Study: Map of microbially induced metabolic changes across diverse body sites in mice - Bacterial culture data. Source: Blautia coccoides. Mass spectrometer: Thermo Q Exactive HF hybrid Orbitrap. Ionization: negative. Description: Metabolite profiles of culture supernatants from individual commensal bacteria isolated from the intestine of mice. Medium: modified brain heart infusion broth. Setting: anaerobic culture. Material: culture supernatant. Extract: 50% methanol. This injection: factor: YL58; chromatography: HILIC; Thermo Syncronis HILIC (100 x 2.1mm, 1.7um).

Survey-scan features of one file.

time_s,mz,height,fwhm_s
526,330.869,1.4e4,4
526,288.107,1.2e4,9
526,277.032,1.2e4,4
526,306.967,1.1e4,5
527,61.988,9.7e4,7
527,251.912,6.9e4,6
527,215.066,3.2e4,7
527,550.189,2.7e4,4
527,531.192,2.6e4,6
527,129.019,2.5e4,6
527,403.134,2.3e4,6
527,549.177,2.3e4,2
527,515.317,1.9e4,3
527,119.975,1.2e4,9
527,180.921,1.2e4,4
527,260.887,1.2e4,4
528,275.124,7.6e4,2
528,178.948,7.3e4,8
528,137.035,5.8e4,91
528,296.064,5.8e4,10
528,304.912,3.6e4,6
528,503.209,1.5e4,2
528,177.040,1.3e4,8
528,101.024,1.2e4,8
529,242.942,3.6e4,10
529,117.019,2.3e4,36
529,118.926,2.2e4,21
529,121.029,1.8e4,11
529,195.905,1.2e4,9
529,282.156,6.3e4,3
529,362.049,2.9e4,4
531,117.928,9.1e4,80
531,273.192,2.8e4,3
531,301.198,1.9e4,3
531,398.250,1.8e4,3
531,96.952,1.6e4,5
532,171.910,7.2e4,13
532,100.926,4.2e4,5
532,158.938,6.2e4,13
532,114.934,3.9e4,71
532,114.949,1.2e4,14
533,530.292,1.7e4,3
533,172.946,1.6e4,24
533,229.951,1.1e4,32
534,145.931,4.2e4,22
534,331.106,2.1e4,4
534,146.927,1.2e4,7
535,100.926,4.1e4,4
535,61.988,2.0e4,8
535,157.967,1.6e4,38
535,569.681,1.3e4,8
536,117.919,6.7e4,8
536,273.977,2.2e4,25
537,243.967,8.4e4,24
537,188.949,2.3e4,17
537,202.957,1.2e4,41
538,173.962,1.2e4,30
538,136.862,1.1e4,17
538,578.686,4.0e4,5
539,100.952,2.1e4,13
540,97.931,2.7e4,13
540,100.914,2.1e4,12
540,245.946,1.4e4,61
541,132.867,5.3e4,30
541,134.864,3.0e4,74
541,331.106,2.3e4,6
541,134.865,1.7e4,30
541,261.977,1.2e4,17
543,101.924,1.9e4,52
544,97.931,3.3e4,13
545,100.914,2.1e4,13
545,115.897,1.9e4,16
545,119.924,1.5e4,12
545,233.930,1.2e4,17
546,102.932,9.3e4,80
546,100.952,2.2e4,9
547,146.927,2.0e4,58
548,145.926,2.0e4,83
549,100.926,6.6e4,3
549,115.897,1.8e4,5
550,101.941,2.7e4,8
550,119.924,1.4e4,8
551,100.926,6.1e4,2
552,116.035,3.2e4,124
552,286.094,1.2e4,75
554,145.931,2.9e4,5
556,146.921,5.7e4,89
556,129.936,3.1e4,111
557,115.897,1.9e4,10
557,117.919,8.0e4,30
557,100.914,2.1e4,28
558,142.928,9.8e4,88
558,100.926,6.1e4,12
558,115.943,1.8e4,20
559,83.930,1.7e4,22
559,119.924,1.5e4,42
560,183.933,5.7e4,50
564,116.035,2.9e4,6
564,97.931,2.9e4,20
564,155.873,1.1e4,45
565,117.055,1.1e4,77
566,101.941,2.8e4,17
566,158.900,1.3e4,31
566,83.930,1.4e4,46
566,174.925,1.4e4,108
568,100.926,6.0e4,8
569,324.527,1.2e4,5
570,132.900,3.2e4,91
570,144.891,1.1e4,28
571,117.919,7.7e4,37
571,96.969,7.0e4,14
571,134.896,1.1e4,6
574,103.040,1.4e4,75
575,100.926,5.6e4,9
575,116.035,3.4e4,18
575,144.066,1.8e4,222
575,115.897,1.7e4,11
578,137.891,1.8e4,75
579,117.924,2.3e4,11
579,97.931,2.4e4,7
580,101.941,2.9e4,8
581,179.891,1.2e4,72
582,100.926,4.2e4,3
582,100.952,1.9e4,17
583,145.931,2.3e4,16
585,96.969,4.5e4,20
585,179.055,2.2e4,5
585,189.920,2.5e4,98
586,312.835,3.9e4,74
586,97.931,2.3e4,7
586,352.852,1.4e4,72
586,92.007,1.3e4,113
587,331.106,1.6e4,17
588,128.928,3.4e4,94
588,224.802,1.7e4,77
588,136.892,1.5e4,73
588,117.055,1.2e4,23
588,100.914,1.5e4,10
589,100.926,4.5e4,3
589,115.897,1.4e4,23
591,100.926,4.4e4,10
591,116.035,3.7e4,16
591,165.894,2.5e4,117
591,114.934,2.5e4,21
591,101.941,2.4e4,4
591,97.931,2.0e4,3
592,100.926,4.0e4,3
593,328.808,3.2e4,73
594,97.931,1.8e4,3
597,115.943,1.3e4,14
598,100.926,4.5e4,4
598,145.931,1.5e4,5
598,209.833,1.5e4,18
599,200.858,2.3e4,110
599,97.931,2.1e4,17
600,100.926,4.0e4,3
601,116.035,3.1e4,5
602,145.931,1.5e4,20
607,117.919,5.2e4,11
607,117.928,4.4e4,24
608,331.106,1.2e4,6
609,101.941,1.7e4,6
611,331.106,1.2e4,3
611,146.927,1.2e4,16
612,96.969,2.5e4,13
613,114.934,1.9e4,5
613,101.941,1.8e4,6
613,97.931,1.6e4,5
614,100.952,1.2e4,20
616,331.106,1.2e4,5
617,100.914,1.2e4,8
618,117.919,4.0e4,20
618,209.833,2.2e4,19
620,114.934,1.8e4,37
623,101.941,1.4e4,7
623,146.927,1.1e4,7
626,96.969,2.0e4,11
626,97.931,1.2e4,8
627,100.926,2.9e4,4
627,127.870,1.7e4,73
627,101.941,1.4e4,5
629,215.867,6.9e4,89
629,225.896,2.6e4,102
630,117.928,3.5e4,7
630,209.833,2.3e4,68
631,125.873,2.3e4,85
632,217.864,4.2e4,89
632,257.818,1.1e4,10
633,205.839,7.7e4,94
635,97.931,1.1e4,33
636,100.926,2.6e4,7
636,96.969,1.7e4,5
638,117.928,2.8e4,10
638,117.919,2.9e4,8
644,116.035,2.3e4,19
644,96.969,1.4e4,12
645,100.926,1.8e4,6
645,101.941,1.1e4,11
647,117.928,2.4e4,5
650,100.926,2.0e4,5
652,257.818,1.5e4,13
653,197.807,5.2e4,20
653,117.928,2.6e4,6
654,195.810,3.8e4,20
654,255.821,1.7e4,24
655,199.804,2.3e4,25
657,257.818,1.5e4,5
657,100.926,2.1e4,15
658,96.969,1.4e4,17
660,117.919,3.0e4,16
661,117.928,2.6e4,7
662,114.934,1.2e4,11
666,257.818,1.2e4,22
667,117.928,2.4e4,5
670,116.035,2.4e4,18
672,207.836,5.4e4,17
672,144.066,1.4e4,29
673,96.960,3.6e4,5
675,117.928,2.4e4,6
676,114.934,1.2e4,15
678,96.960,2.6e4,7
681,117.919,2.7e4,24
681,117.928,2.3e4,7
681,100.926,1.6e4,3
682,118.924,4.2e4,4
683,116.035,2.2e4,11
686,142.928,3.6e4,8
688,117.919,2.6e4,10
688,96.969,1.1e4,29
689,207.836,4.2e4,9
693,142.928,3.6e4,7
693,116.035,2.1e4,3
693,100.926,1.6e4,3
695,100.926,1.7e4,8
695,144.066,1.2e4,20
695,331.106,1.1e4,9
696,116.035,2.3e4,3
698,117.919,2.8e4,5
699,128.928,1.9e4,24
701,144.066,1.3e4,18
701,100.926,1.4e4,5
702,117.919,2.8e4,10
709,116.035,2.3e4,13
710,117.928,2.5e4,11
712,128.928,1.9e4,9
717,117.928,2.5e4,6
